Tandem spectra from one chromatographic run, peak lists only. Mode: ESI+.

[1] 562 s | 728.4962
115.077 ... 1486
117.089 ... 1561
159.865 ... 1511
175.135 ... 2947
184.073 ... 8892
215.145 ... 3022
233.174 ... 1385
234.176 ... 1587
244.176 ... 1587
247.246 ... 1738
260.167 ... 4207
273.179 ... 1511
292.268 ... 1385
300.792 ... 1486
302.207 ... 1990
308.812 ... 1561
309.149 ... 1587
368.182 ... 1537
389.241 ... 1663
390.260 ... 1486
423.289 ... 1587
447.313 ... 1486
498.321 ... 1436
503.301 ... 1561
589.523 ... 1561
591.531 ... 2141
615.502 ... 1411
629.592 ... 1511
649.466 ... 2115
655.470 ... 1511
685.436 ... 10000
686.440 ... 5542
687.440 ... 1965
688.444 ... 2065
726.502 ... 1864
728.498 ... 1511

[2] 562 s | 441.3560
120.079 ... 784
123.115 ... 873
135.041 ... 1052
136.076 ... 570
146.025 ... 856
148.094 ... 588
151.111 ... 838
160.096 ... 963
167.039 ... 713
184.205 ... 1123
207.172 ... 1016
212.100 ... 998
235.169 ... 963
278.077 ... 820
296.152 ... 517
298.140 ... 873
326.302 ... 891
328.190 ... 606
329.153 ... 428
356.299 ... 1248
365.175 ... 641
378.139 ... 980
381.315 ... 570
383.263 ... 749
395.299 ... 873
395.362 ... 980
410.263 ... 767
439.316 ... 980
439.432 ... 517
441.353 ... 10000

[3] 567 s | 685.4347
87.047 ... 764
103.059 ... 1040
107.086 ... 714
109.102 ... 902
135.120 ... 865
147.055 ... 815
147.113 ... 689
166.100 ... 639
177.003 ... 815
181.126 ... 627
184.075 ... 752
191.143 ... 727
198.977 ... 764
205.109 ... 802
209.071 ... 777
245.100 ... 652
260.182 ... 815
266.138 ... 940
267.268 ... 689
283.268 ... 614
293.143 ... 639
310.120 ... 589
361.231 ... 902
385.133 ... 852
450.400 ... 627
463.303 ... 977
509.499 ... 727
542.488 ... 1128
547.470 ... 1692
554.397 ... 689
646.528 ... 689
665.437 ... 815
683.437 ... 1203
683.548 ... 1128
683.625 ... 639
685.433 ... 10000

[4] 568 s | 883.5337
162.075 ... 1498
163.083 ... 814
175.135 ... 649
184.081 ... 767
184.102 ... 625
221.222 ... 613
276.167 ... 602
284.022 ... 613
297.162 ... 637
306.983 ... 873
307.988 ... 755
325.161 ... 743
325.269 ... 590
357.929 ... 602
415.165 ... 672
416.179 ... 684
427.262 ... 896
434.180 ... 720
442.257 ... 649
471.239 ... 873
527.240 ... 625
528.310 ... 1475
549.489 ... 1238
549.550 ... 672
551.354 ... 967
583.255 ... 660
583.370 ... 720
606.578 ... 696
619.280 ... 613
620.279 ... 649
635.341 ... 637
638.300 ... 790
674.539 ... 602
879.555 ... 637
881.508 ... 814
883.532 ... 10000

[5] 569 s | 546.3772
79.963 ... 719
111.117 ... 843
119.092 ... 892
121.062 ... 892
151.091 ... 781
165.053 ... 2554
177.098 ... 731
181.083 ... 1672
183.066 ... 3396
184.071 ... 880
185.084 ... 1140
202.074 ... 706
203.112 ... 793
205.049 ... 1165
209.082 ... 1003
220.115 ... 880
228.096 ... 830
233.180 ... 818
241.065 ... 867
245.106 ... 855
261.184 ... 731
265.069 ... 1289
288.134 ... 917
293.068 ... 731
302.124 ... 743
312.234 ... 942
376.186 ... 1263
410.295 ... 855
434.253 ... 2603
437.225 ... 1364
489.316 ... 967
504.946 ... 743
532.571 ... 793
543.419 ... 1710
544.351 ... 1833
546.377 ... 10000

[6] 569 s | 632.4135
133.087 ... 1042
137.131 ... 928
171.110 ... 977
175.140 ... 977
189.167 ... 1205
198.132 ... 994
209.082 ... 1466
211.093 ... 3438
216.138 ... 994
232.134 ... 1075
261.126 ... 961
262.177 ... 977
266.133 ... 1124
272.127 ... 977
280.009 ... 945
282.105 ... 1108
289.116 ... 1058
290.148 ... 945
293.170 ... 1597
300.058 ... 1205
306.133 ... 1351
326.168 ... 1026
345.205 ... 994
353.273 ... 1075
364.216 ... 1710
406.984 ... 961
456.289 ... 961
516.337 ... 1238
520.294 ... 2052
572.392 ... 3242
573.393 ... 977
575.365 ... 1042
590.389 ... 1026
593.170 ... 1026
630.401 ... 1400
632.416 ... 10000

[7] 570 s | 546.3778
82.076 ... 1223
85.026 ... 1069
93.069 ... 1036
93.126 ... 1121
138.063 ... 1155
145.970 ... 1171
150.098 ... 1290
156.066 ... 1138
163.078 ... 1019
165.055 ... 3667
183.064 ... 3770
184.068 ... 1816
185.081 ... 1036
204.142 ... 1069
221.051 ... 984
222.110 ... 951
223.105 ... 1851
235.181 ... 1256
240.987 ... 1171
260.105 ... 1188
280.279 ... 1138
289.201 ... 1069
309.819 ... 1104
335.199 ... 1002
377.193 ... 1885
432.243 ... 3040
434.248 ... 3040
435.247 ... 1545
437.210 ... 2377
488.716 ... 1019
515.195 ... 1019
520.601 ... 1171
543.431 ... 1477
544.359 ... 1477
544.658 ... 1155
546.382 ... 10000

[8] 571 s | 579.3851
87.051 ... 990
153.055 ... 1307
163.108 ... 970
171.967 ... 1168
177.922 ... 1267
184.073 ... 970
193.116 ... 1267
203.141 ... 1168
210.112 ... 1010
213.108 ... 1089
233.195 ... 1069
235.129 ... 1149
244.049 ... 1208
265.260 ... 990
277.123 ... 1129
278.284 ... 1248
297.136 ... 970
334.305 ... 1129
341.312 ... 1010
355.204 ... 1327
381.304 ... 970
393.306 ... 1109
419.238 ... 1208
428.261 ... 1050
432.372 ... 1030
436.972 ... 1030
466.256 ... 1149
472.527 ... 970
504.285 ... 1168
537.301 ... 1327
538.311 ... 1525
576.402 ... 1188
577.375 ... 4614
577.456 ... 1208
577.529 ... 1287
579.386 ... 10000

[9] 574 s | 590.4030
94.080 ... 1860
116.015 ... 1208
121.099 ... 1643
137.051 ... 1425
165.125 ... 1328
177.087 ... 1232
181.046 ... 1183
193.120 ... 1353
211.085 ... 1328
226.963 ... 1787
242.223 ... 1281
249.165 ... 1643
264.067 ... 1666
279.172 ... 1666
281.081 ... 1281
283.276 ... 1160
305.183 ... 1160
309.209 ... 2754
310.307 ... 2898
311.299 ... 1281
312.161 ... 1208
339.288 ... 1183
342.254 ... 1740
354.276 ... 1328
359.239 ... 1353
378.251 ... 1545
428.722 ... 1498
442.337 ... 1401
464.871 ... 1353
471.370 ... 1208
475.288 ... 1208
478.274 ... 2440
556.463 ... 1256
587.384 ... 2174
587.531 ... 1449
590.406 ... 10000

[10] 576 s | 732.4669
79.053 ... 677
90.967 ... 614
146.109 ... 650
169.098 ... 588
175.133 ... 570
175.167 ... 543
184.073 ... 10000
185.077 ... 1995
218.214 ... 677
219.131 ... 597
238.037 ... 579
249.115 ... 837
258.157 ... 614
260.162 ... 1621
260.227 ... 632
267.119 ... 588
289.160 ... 641
306.169 ... 1862
312.231 ... 543
397.218 ... 579
407.221 ... 632
477.359 ... 614
478.213 ... 614
479.331 ... 543
557.039 ... 570
560.333 ... 917
561.341 ... 543
589.514 ... 891
591.542 ... 605
592.542 ... 891
603.351 ... 677
620.336 ... 561
672.440 ... 1567
673.440 ... 766
730.448 ... 846
732.465 ... 8291

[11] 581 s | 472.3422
97.067 ... 1361
123.120 ... 1224
125.060 ... 3516
127.077 ... 1700
135.046 ... 3264
135.118 ... 1520
136.046 ... 1542
137.114 ... 1088
153.055 ... 10000
153.087 ... 1088
154.118 ... 1497
154.139 ... 1361
155.070 ... 3469
171.063 ... 6938
172.071 ... 1202
175.096 ... 1224
181.083 ... 1111
190.092 ... 1270
207.095 ... 1134
207.940 ... 1473
210.107 ... 1406
235.133 ... 1157
241.235 ... 1157
248.059 ... 1179
248.087 ... 3423
250.970 ... 1565
257.234 ... 1247
265.173 ... 1587
293.265 ... 1247
307.112 ... 1157
335.218 ... 1066
360.213 ... 4490
361.213 ... 1293
362.225 ... 1179
454.404 ... 1202
472.336 ... 5127

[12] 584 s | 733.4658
98.987 ... 527
99.078 ... 498
109.104 ... 505
116.081 ... 469
119.053 ... 411
119.086 ... 411
124.997 ... 779
137.107 ... 476
184.073 ... 10000
185.080 ... 599
231.108 ... 426
242.288 ... 411
260.167 ... 512
265.247 ... 418
277.113 ... 627
288.158 ... 476
304.326 ... 483
306.165 ... 642
312.238 ... 411
314.173 ... 447
320.141 ... 411
418.294 ... 498
433.236 ... 620
436.295 ... 433
500.292 ... 491
570.358 ... 462
577.526 ... 462
589.477 ... 527
591.540 ... 1025
592.530 ... 606
592.567 ... 512
620.343 ... 433
672.445 ... 909
730.531 ... 476
731.486 ... 534
733.470 ... 2280

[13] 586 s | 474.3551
124.090 ... 365
125.058 ... 280
128.170 ... 354
132.071 ... 338
143.088 ... 291
152.109 ... 565
153.060 ... 391
157.015 ... 338
159.071 ... 359
171.065 ... 386
183.061 ... 280
184.072 ... 312
187.075 ... 365
188.104 ... 322
193.154 ... 280
198.072 ... 275
212.099 ... 317
217.137 ... 349
232.097 ... 502
249.066 ... 317
250.105 ... 550
253.134 ... 280
254.138 ... 349
305.128 ... 508
314.299 ... 291
330.133 ... 296
361.193 ... 682
362.230 ... 2908
363.231 ... 967
364.164 ... 333
365.185 ... 296
374.375 ... 285
471.328 ... 740
472.327 ... 513
472.491 ... 296
474.352 ... 10000

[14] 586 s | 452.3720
95.081 ... 417
108.044 ... 513
109.104 ... 753
119.092 ... 800
121.097 ... 403
122.103 ... 424
125.061 ... 451
134.096 ... 787
136.114 ... 3748
137.115 ... 684
150.091 ... 1272
164.107 ... 1949
165.106 ... 793
168.102 ... 451
171.005 ... 547
182.116 ... 1190
183.094 ... 479
183.117 ... 410
189.016 ... 1915
192.105 ... 800
200.123 ... 465
207.034 ... 486
208.094 ... 554
210.113 ... 2045
228.120 ... 855
234.100 ... 445
301.141 ... 3120
302.145 ... 1492
413.170 ... 445
413.266 ... 10000
414.271 ... 650

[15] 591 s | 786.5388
95.083 ... 602
116.978 ... 571
117.091 ... 2378
175.134 ... 1142
183.951 ... 654
184.073 ... 10000
185.076 ... 955
186.125 ... 903
200.123 ... 665
233.175 ... 1475
243.944 ... 613
244.164 ... 602
260.163 ... 592
273.179 ... 602
291.225 ... 1371
297.090 ... 592
302.221 ... 613
309.217 ... 602
313.194 ... 872
324.155 ... 685
349.242 ... 582
391.278 ... 1028
393.293 ... 1464
394.304 ... 602
396.339 ... 613
399.214 ... 644
413.267 ... 1318
435.287 ... 883
505.364 ... 976
591.525 ... 644
605.549 ... 1256
646.690 ... 613
647.401 ... 592
739.066 ... 571
782.571 ... 1038
786.548 ... 1558

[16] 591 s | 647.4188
87.049 ... 1299
95.085 ... 1228
100.088 ... 1561
179.114 ... 1913
180.108 ... 1316
187.144 ... 1263
235.136 ... 2491
252.273 ... 1509
258.157 ... 1685
260.128 ... 1158
260.165 ... 10000
260.218 ... 1228
261.171 ... 2053
262.190 ... 1158
263.125 ... 1965
264.268 ... 6914
264.904 ... 1193
265.270 ... 3701
266.279 ... 1123
281.142 ... 1702
282.275 ... 3210
296.241 ... 1333
298.274 ... 1158
342.088 ... 1158
381.269 ... 1246
418.343 ... 1281
426.211 ... 1544
476.266 ... 1193
533.321 ... 1123
538.333 ... 1578
587.377 ... 2632
608.992 ... 1263
645.427 ... 1140
645.494 ... 1333
645.544 ... 1193
647.417 ... 6963

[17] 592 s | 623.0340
93.076 ... 2031
105.988 ... 1850
111.993 ... 1771
114.038 ... 2292
125.993 ... 1824
234.146 ... 3255
252.271 ... 2318
264.119 ... 1850
264.269 ... 9377
265.272 ... 2970
278.137 ... 5104
292.156 ... 2970
294.172 ... 2526
295.175 ... 2214
311.315 ... 1798
338.158 ... 2318
349.967 ... 2344
351.957 ... 3881
371.263 ... 2031
390.272 ... 2188
391.273 ... 2578
393.968 ... 1902
398.191 ... 2996
415.977 ... 3229
450.274 ... 2422
451.299 ... 1693
455.990 ... 5576
477.986 ... 2682
510.306 ... 3751
511.309 ... 2057
540.001 ... 8229
558.017 ... 2109
563.241 ... 1667
587.582 ... 1745
619.358 ... 2057
623.028 ... 10000

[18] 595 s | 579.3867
87.040 ... 891
123.113 ... 729
156.082 ... 782
161.091 ... 877
189.068 ... 742
192.104 ... 837
193.094 ... 810
213.117 ... 837
219.140 ... 918
244.161 ... 931
252.275 ... 877
264.271 ... 1444
282.303 ... 823
296.292 ... 688
320.312 ... 850
321.241 ... 837
323.204 ... 688
324.306 ... 931
326.184 ... 837
326.299 ... 797
337.255 ... 782
355.137 ... 688
409.179 ... 1552
413.155 ... 850
413.262 ... 850
415.279 ... 742
465.249 ... 877
467.261 ... 2092
468.266 ... 1133
468.986 ... 688
487.399 ... 688
497.288 ... 782
512.298 ... 702
518.358 ... 797
577.375 ... 2659
579.386 ... 10000

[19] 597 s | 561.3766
98.922 ... 873
105.064 ... 829
125.024 ... 801
140.042 ... 815
147.062 ... 801
168.030 ... 757
189.112 ... 757
208.135 ... 961
224.100 ... 873
225.880 ... 786
235.132 ... 815
236.131 ... 888
237.112 ... 2285
238.114 ... 815
242.852 ... 946
246.153 ... 1558
260.128 ... 1528
264.275 ... 931
271.179 ... 931
282.277 ... 1791
299.307 ... 1631
309.331 ... 1644
310.308 ... 1383
410.336 ... 990
449.248 ... 1368
477.140 ... 931
503.330 ... 771
515.313 ... 873
516.326 ... 859
517.401 ... 1150
558.370 ... 917
559.381 ... 2474
559.433 ... 1732
559.471 ... 1791
559.517 ... 2198
561.377 ... 10000

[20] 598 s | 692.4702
81.033 ... 919
87.042 ... 795
111.115 ... 950
117.096 ... 888
137.876 ... 981
156.102 ... 919
184.067 ... 1230
228.087 ... 1387
256.153 ... 1526
267.128 ... 1059
283.165 ... 857
284.156 ... 1915
286.981 ... 872
302.164 ... 966
307.186 ... 981
316.799 ... 810
323.239 ... 857
339.325 ... 826
390.185 ... 1168
415.177 ... 841
417.311 ... 795
437.230 ... 997
478.269 ... 997
520.320 ... 1807
599.563 ... 826
610.454 ... 1526
610.489 ... 1199
621.542 ... 1028
632.455 ... 4705
633.445 ... 2305
634.446 ... 919
689.468 ... 1184
689.516 ... 2898
690.447 ... 841
690.527 ... 1355
692.471 ... 10000

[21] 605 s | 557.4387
87.045 ... 837
98.105 ... 707
115.072 ... 812
121.099 ... 930
134.087 ... 563
138.101 ... 746
144.103 ... 707
157.115 ... 720
167.167 ... 786
174.085 ... 759
185.099 ... 916
192.167 ... 668
209.140 ... 615
213.091 ... 563
216.064 ... 903
221.048 ... 825
222.146 ... 1008
233.107 ... 654
236.136 ... 837
254.252 ... 772
264.257 ... 615
266.274 ... 576
278.256 ... 694
336.361 ... 707
389.191 ... 628
410.227 ... 589
443.236 ... 602
449.253 ... 589
453.942 ... 812
467.317 ... 812
497.571 ... 654
515.349 ... 628
554.516 ... 786
555.365 ... 576
555.436 ... 589
557.439 ... 10000

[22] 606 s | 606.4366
192.067 ... 571
216.063 ... 432
216.140 ... 453
217.120 ... 1097
235.131 ... 530
258.148 ... 1003
262.141 ... 424
276.159 ... 3425
277.162 ... 510
304.155 ... 2039
305.159 ... 477
322.164 ... 10000
323.169 ... 1566
324.167 ... 469
388.279 ... 979
434.291 ... 3748
435.296 ... 1142
546.418 ... 449
547.416 ... 685
603.405 ... 526
606.435 ... 1281

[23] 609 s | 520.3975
91.054 ... 451
121.063 ... 418
131.092 ... 432
149.095 ... 1681
163.075 ... 625
163.108 ... 406
175.117 ... 425
189.131 ... 412
190.121 ... 1262
191.106 ... 2047
191.129 ... 432
192.108 ... 1179
194.122 ... 438
208.126 ... 644
218.113 ... 412
232.134 ... 721
233.109 ... 406
250.142 ... 10000
251.144 ... 2891
270.187 ... 586
278.136 ... 1970
280.142 ... 451
296.149 ... 934
297.153 ... 476
307.286 ... 412
362.267 ... 651
383.795 ... 554
408.273 ... 695
408.344 ... 412
409.272 ... 760
520.397 ... 3027

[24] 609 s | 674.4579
54.988 ... 1478
117.091 ... 1904
142.100 ... 1730
165.171 ... 1504
185.074 ... 1854
211.090 ... 1478
248.126 ... 1478
250.139 ... 1578
252.087 ... 1504
252.265 ... 1478
254.242 ... 1578
264.267 ... 3433
276.117 ... 1980
292.302 ... 2256
293.167 ... 4060
294.134 ... 5889
295.131 ... 1654
296.143 ... 2280
298.142 ... 1554
310.301 ... 1854
312.149 ... 2432
319.262 ... 1454
322.207 ... 1904
335.217 ... 6016
350.195 ... 1654
390.180 ... 1604
391.280 ... 1954
421.254 ... 3635
477.323 ... 3884
478.318 ... 2230
502.309 ... 2056
505.276 ... 1528
535.471 ... 1704
671.479 ... 3909
672.437 ... 2056
674.458 ... 10000

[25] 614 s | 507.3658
95.089 ... 1914
114.964 ... 1466
119.058 ... 1080
123.122 ... 1120
124.085 ... 1039
171.053 ... 1080
184.083 ... 1323
189.123 ... 1018
214.067 ... 1039
234.746 ... 1141
254.246 ... 1039
267.297 ... 1059
282.279 ... 1365
283.116 ... 998
293.143 ... 1141
323.190 ... 1344
332.852 ... 1161
334.806 ... 1262
352.295 ... 1344
361.345 ... 1100
373.238 ... 1344
393.219 ... 978
393.247 ... 1630
395.240 ... 3115
409.277 ... 1141
445.436 ... 1018
451.295 ... 1120
461.209 ... 1080
465.407 ... 1039
467.377 ... 1120
468.280 ... 1059
473.046 ... 1365
491.427 ... 998
505.022 ... 998
505.349 ... 3096
507.365 ... 10000

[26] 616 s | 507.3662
110.870 ... 1354
187.013 ... 1399
190.865 ... 1261
207.095 ... 1124
208.103 ... 1399
222.181 ... 1238
254.163 ... 1238
254.247 ... 2683
255.153 ... 1193
261.077 ... 1284
272.122 ... 1514
282.277 ... 1582
283.178 ... 1467
299.300 ... 1307
320.870 ... 1331
329.192 ... 1055
354.293 ... 1055
358.278 ... 1078
370.344 ... 1284
381.322 ... 1055
390.032 ... 1101
394.216 ... 1032
394.244 ... 1032
395.238 ... 3303
443.319 ... 1055
443.357 ... 1101
445.376 ... 1055
458.278 ... 1307
465.319 ... 1124
469.308 ... 1169
483.360 ... 1078
487.393 ... 1216
504.391 ... 1284
505.348 ... 1467
505.401 ... 1032
507.365 ... 10000

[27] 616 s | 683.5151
53.938 ... 1272
102.064 ... 1370
115.077 ... 1487
161.061 ... 1252
177.124 ... 2388
182.114 ... 1370
183.210 ... 1545
208.094 ... 1272
217.120 ... 1252
244.140 ... 1545
251.090 ... 3230
260.128 ... 2192
262.142 ... 2074
262.172 ... 1331
263.146 ... 1487
277.851 ... 1233
279.115 ... 1370
281.154 ... 2271
288.119 ... 3132
290.138 ... 1625
290.167 ... 1331
298.187 ... 1526
306.140 ... 3191
308.149 ... 10000
309.153 ... 2915
309.269 ... 1252
326.173 ... 2446
407.244 ... 1605
463.204 ... 1252
510.409 ... 1467
519.367 ... 3953
575.348 ... 1428
586.372 ... 1213
626.440 ... 2113
627.446 ... 1409
628.453 ... 1703

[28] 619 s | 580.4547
83.073 ... 1371
87.038 ... 1304
95.089 ... 3101
96.882 ... 1461
107.058 ... 1686
108.062 ... 1843
135.115 ... 1304
137.063 ... 1371
145.102 ... 1393
150.091 ... 2517
164.115 ... 1393
165.131 ... 1281
179.069 ... 3057
187.073 ... 1528
189.057 ... 1416
189.117 ... 1617
191.123 ... 1932
192.136 ... 2180
197.067 ... 1505
216.101 ... 1393
220.096 ... 1641
221.105 ... 1641
225.072 ... 2966
236.125 ... 3730
250.255 ... 1708
262.105 ... 4180
263.110 ... 1573
264.122 ... 10000
264.272 ... 1595
282.129 ... 2045
366.254 ... 1349
498.290 ... 3010
520.510 ... 1393
537.303 ... 1304
539.340 ... 1438
577.539 ... 1595

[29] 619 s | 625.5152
117.092 ... 1508
161.132 ... 1531
182.990 ... 1484
207.075 ... 1600
211.087 ... 1600
254.182 ... 1764
264.268 ... 3411
265.270 ... 4060
269.926 ... 1368
282.012 ... 1392
282.280 ... 2297
283.285 ... 1415
309.134 ... 1392
316.198 ... 1299
332.958 ... 1392
399.122 ... 1392
400.143 ... 1415
411.988 ... 1508
413.988 ... 1345
455.196 ... 1694
455.223 ... 2181
455.994 ... 1322
456.197 ... 2089
475.378 ... 1438
476.999 ... 1577
478.993 ... 1624
484.392 ... 1322
493.359 ... 1345
511.263 ... 2135
512.263 ... 2390
540.009 ... 1531
567.330 ... 1810
621.944 ... 1764
622.029 ... 10000
622.128 ... 1299
623.030 ... 3086

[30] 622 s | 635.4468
105.066 ... 873
115.076 ... 873
133.110 ... 873
149.152 ... 786
157.114 ... 859
159.134 ... 757
212.111 ... 888
213.111 ... 742
223.201 ... 742
238.196 ... 1005
250.264 ... 786
264.268 ... 1368
264.331 ... 742
265.266 ... 742
274.215 ... 757
281.264 ... 946
282.268 ... 801
354.975 ... 815
393.202 ... 931
410.212 ... 946
411.201 ... 1121
469.321 ... 771
497.331 ... 844
521.318 ... 1951
522.317 ... 961
523.322 ... 888
523.471 ... 815
572.410 ... 829
616.531 ... 829
622.404 ... 801
632.448 ... 771
632.547 ... 975
632.617 ... 1324
632.932 ... 771
633.431 ... 9751
635.449 ... 10000

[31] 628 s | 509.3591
131.920 ... 1242
136.041 ... 964
143.974 ... 1178
149.019 ... 1542
150.135 ... 1157
188.167 ... 921
190.863 ... 985
197.067 ... 814
200.976 ... 1135
228.228 ... 1221
231.020 ... 985
233.216 ... 1028
239.111 ... 835
254.238 ... 1071
282.275 ... 900
283.174 ... 814
283.261 ... 2269
285.104 ... 878
304.124 ... 1414
324.989 ... 856
336.806 ... 1092
337.087 ... 1221
337.240 ... 921
361.854 ... 1263
363.789 ... 900
397.235 ... 942
398.239 ... 1263
408.376 ... 985
439.268 ... 900
460.163 ... 1006
470.385 ... 1414
485.307 ... 814
506.380 ... 1178
507.342 ... 878
507.418 ... 985
509.360 ... 10000

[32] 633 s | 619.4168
82.061 ... 2588
89.107 ... 2230
189.131 ... 2031
200.965 ... 2431
203.143 ... 2072
211.090 ... 2310
211.203 ... 2271
225.038 ... 2072
250.910 ... 2072
262.174 ... 2389
264.268 ... 10000
283.301 ... 3106
291.990 ... 2350
308.180 ... 2271
309.944 ... 3067
314.267 ... 2072
339.280 ... 2151
354.021 ... 2310
354.934 ... 2151
360.876 ... 2708
388.044 ... 2588
393.962 ... 3226
413.983 ... 2431
415.975 ... 3863
475.991 ... 4899
477.989 ... 4422
507.297 ... 3346
508.292 ... 2072
511.264 ... 2190
539.999 ... 5259
560.540 ... 3148
571.112 ... 2310
573.357 ... 2630
612.737 ... 2111
617.544 ... 2509
619.422 ... 7688

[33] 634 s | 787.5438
85.068 ... 1915
143.950 ... 1980
146.857 ... 2208
146.983 ... 2111
178.805 ... 1980
184.073 ... 10000
184.110 ... 2338
186.076 ... 2273
203.125 ... 3020
258.150 ... 2273
282.272 ... 1884
284.809 ... 1624
321.269 ... 1655
363.300 ... 1559
405.184 ... 1688
429.281 ... 1980
429.746 ... 1688
431.768 ... 1591
466.152 ... 1559
467.389 ... 1915
508.247 ... 1786
533.428 ... 1526
550.275 ... 1818
559.540 ... 1688
560.513 ... 1851
605.549 ... 3831
606.538 ... 1688
618.364 ... 2111
618.527 ... 1948
689.645 ... 2111
691.656 ... 1559
721.584 ... 1559
748.666 ... 1884
785.507 ... 2371
786.025 ... 2273
787.545 ... 7080

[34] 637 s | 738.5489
111.911 ... 1204
128.051 ... 864
131.941 ... 1034
140.897 ... 864
164.004 ... 1543
184.073 ... 5156
185.076 ... 911
232.227 ... 1049
238.184 ... 880
264.283 ... 911
282.987 ... 864
283.282 ... 880
284.276 ... 1111
344.002 ... 833
354.242 ... 787
386.237 ... 880
391.286 ... 1373
425.427 ... 972
441.413 ... 1080
443.257 ... 849
472.717 ... 941
551.484 ... 787
576.503 ... 1157
597.482 ... 833
598.507 ... 1450
600.556 ... 1019
606.455 ... 818
607.401 ... 864
625.429 ... 833
660.830 ... 1157
679.458 ... 1065
735.455 ... 1960
735.627 ... 1219
736.462 ... 1343
736.570 ... 1357
738.549 ... 10000

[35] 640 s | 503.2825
95.085 ... 1632
110.103 ... 958
135.129 ... 1321
136.071 ... 1348
140.044 ... 958
143.087 ... 1658
199.120 ... 1658
226.065 ... 1166
227.106 ... 1399
232.143 ... 1348
244.210 ... 1554
249.156 ... 1373
262.142 ... 1581
316.294 ... 907
319.320 ... 1295
339.094 ... 1321
341.216 ... 933
352.945 ... 984
367.339 ... 1348
372.240 ... 881
399.228 ... 1062
400.243 ... 958
404.158 ... 1399
412.283 ... 1010
447.321 ... 1658
457.272 ... 2849
457.337 ... 2539
458.281 ... 1243
458.353 ... 1503
500.386 ... 1581
500.518 ... 1140
501.303 ... 1373
501.339 ... 1295
501.376 ... 1425
501.418 ... 1114
503.280 ... 10000

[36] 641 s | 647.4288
93.073 ... 1772
95.085 ... 1309
98.981 ... 1350
105.062 ... 1034
117.088 ... 1245
132.098 ... 1160
133.087 ... 1097
216.064 ... 1224
233.182 ... 1140
252.266 ... 1350
261.183 ... 1434
262.247 ... 2764
264.267 ... 10000
265.271 ... 2131
280.288 ... 1329
282.280 ... 3860
293.057 ... 1202
339.280 ... 1414
358.286 ... 1182
361.306 ... 1224
367.366 ... 1097
379.202 ... 1224
414.311 ... 1498
420.386 ... 1076
423.195 ... 1309
470.373 ... 1309
479.226 ... 1287
519.345 ... 1202
531.392 ... 1224
535.349 ... 1498
589.385 ... 1076
600.590 ... 1118
628.580 ... 1266
645.483 ... 1646
645.545 ... 1097
647.429 ... 3545

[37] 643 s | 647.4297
73.874 ... 966
101.924 ... 862
109.110 ... 1159
122.939 ... 906
166.092 ... 832
168.104 ... 847
179.140 ... 714
181.064 ... 906
197.072 ... 669
197.153 ... 803
199.145 ... 728
242.288 ... 758
252.270 ... 787
256.823 ... 758
262.251 ... 1293
263.256 ... 728
264.268 ... 10000
265.268 ... 3105
266.277 ... 936
268.299 ... 669
282.280 ... 1694
293.207 ... 787
310.319 ... 876
323.282 ... 1040
423.252 ... 862
436.240 ... 698
497.371 ... 714
518.353 ... 832
542.483 ... 728
589.443 ... 684
601.399 ... 758
602.213 ... 714
631.613 ... 684
644.437 ... 862
644.513 ... 728
645.466 ... 1174

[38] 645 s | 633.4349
183.068 ... 1022
206.081 ... 914
215.159 ... 860
224.094 ... 950
226.951 ... 806
250.256 ... 932
252.268 ... 1649
252.294 ... 896
261.107 ... 1057
264.271 ... 2957
265.267 ... 825
268.081 ... 806
282.277 ... 1613
308.156 ... 1416
329.189 ... 1039
354.160 ... 1057
354.377 ... 878
377.343 ... 896
400.179 ... 950
409.189 ... 968
410.191 ... 825
475.396 ... 806
481.745 ... 896
497.288 ... 1039
521.305 ... 3818
521.407 ... 932
523.316 ... 896
575.216 ... 1129
585.402 ... 932
613.482 ... 825
615.275 ... 860
621.394 ... 842
631.407 ... 3960
631.497 ... 1953
631.559 ... 914
633.435 ... 10000

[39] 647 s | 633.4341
123.115 ... 858
165.159 ... 889
193.061 ... 811
194.056 ... 842
195.060 ... 764
223.062 ... 999
226.954 ... 764
255.125 ... 858
263.241 ... 1046
264.268 ... 2651
265.269 ... 842
283.284 ... 858
290.179 ... 920
293.173 ... 718
305.204 ... 827
334.214 ... 780
337.271 ... 827
343.210 ... 873
349.213 ... 999
372.904 ... 811
465.244 ... 733
467.260 ... 936
478.348 ... 1077
521.311 ... 3230
521.379 ... 873
522.314 ... 1342
523.309 ... 780
524.325 ... 1357
571.489 ... 749
573.010 ... 718
576.492 ... 889
579.398 ... 1014
592.986 ... 796
616.612 ... 936
631.254 ... 811
633.434 ... 10000

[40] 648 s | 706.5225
111.117 ... 1271
120.974 ... 1123
162.132 ... 1526
179.103 ... 1334
184.070 ... 3030
185.076 ... 1440
226.953 ... 1187
260.130 ... 2605
260.185 ... 1504
261.167 ... 1334
264.163 ... 1165
284.805 ... 1123
288.130 ... 1123
306.133 ... 1631
358.203 ... 1165
371.161 ... 1165
371.243 ... 1187
439.278 ... 1313
462.490 ... 1313
480.310 ... 1589
483.274 ... 1483
484.300 ... 1123
490.342 ... 1165
495.289 ... 1398
548.397 ... 1547
563.510 ... 1398
594.397 ... 4470
595.415 ... 1377
605.539 ... 2352
629.396 ... 1293
649.391 ... 1165
702.491 ... 1187
703.513 ... 1991
703.601 ... 1313
704.496 ... 1187
706.521 ... 10000

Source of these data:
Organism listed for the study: Homo sapiens
Acquired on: maXis
Preparation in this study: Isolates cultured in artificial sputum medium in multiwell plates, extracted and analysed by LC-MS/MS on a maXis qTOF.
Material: culture
Medium: artificial sputum medium
Dataset: CF Strains ASM Media
Keywords: Cystic Fibrosis, isolates, pathogen
